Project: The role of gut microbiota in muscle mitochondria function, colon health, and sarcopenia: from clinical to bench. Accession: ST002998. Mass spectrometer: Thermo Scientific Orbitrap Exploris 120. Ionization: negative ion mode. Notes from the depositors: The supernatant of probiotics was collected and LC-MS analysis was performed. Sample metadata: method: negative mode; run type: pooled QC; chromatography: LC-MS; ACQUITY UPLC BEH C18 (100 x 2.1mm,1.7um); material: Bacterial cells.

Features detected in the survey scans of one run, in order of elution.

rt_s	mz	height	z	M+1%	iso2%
6	179.1	1.8e5	-	-	-
8	283.3	3.5e5	-	-	-
11	256.2	1.0e5	-	-	-
13	286.7	1.6e5	-	-	-
14	201.0	2.1e6	-	-	-
14	214.1	1.9e6	-	-	-
14	377.1	1.8e6	-	-	-
14	321.1	1.7e6	-	-	-
15	309.2	2.1e6	-	-	-
16	183.0	2.0e6	-	-	-
16	244.1	1.8e6	-	-	-
16	172.0	1.4e6	-	-	-
16	258.1	1.4e6	-	-	-
16	393.1	8.9e5	-	-	-
16	185.0	6.8e5	-	-	-
16	212.0	2.4e6	-	-	-
16	337.1	1.1e6	-	-	-
17	433.0	2.3e6	1	29	20
17	359.0	1.8e6	-	-	-
17	505.1	1.8e6	1	36	-
17	283.0	1.6e6	-	-	-
17	93.0	1.5e6	-	-	-
17	75.0	1.4e6	-	-	-
17	417.1	1.0e6	-	-	-
17	491.0	8.3e5	-	-	-
17	820.2	7.1e5	-	-	-
17	645.2	6.9e5	-	-	-
17	894.2	3.8e5	-	-	-
18	507.0	1.3e6	-	-	-
18	202.0	1.3e6	-	-	-
18	521.1	1.3e6	-	-	-
18	211.1	9.6e5	-	-	-
18	257.1	8.5e5	-	-	-
18	396.3	5.0e5	-	-	-
18	509.0	3.8e5	-	-	-
18	81.0	2.5e5	-	-	-
18	83.0	2.5e6	-	-	-
18	581.1	6.5e5	-	-	-
19	261.1	1.5e6	-	-	-
19	105.0	1.2e6	-	-	-
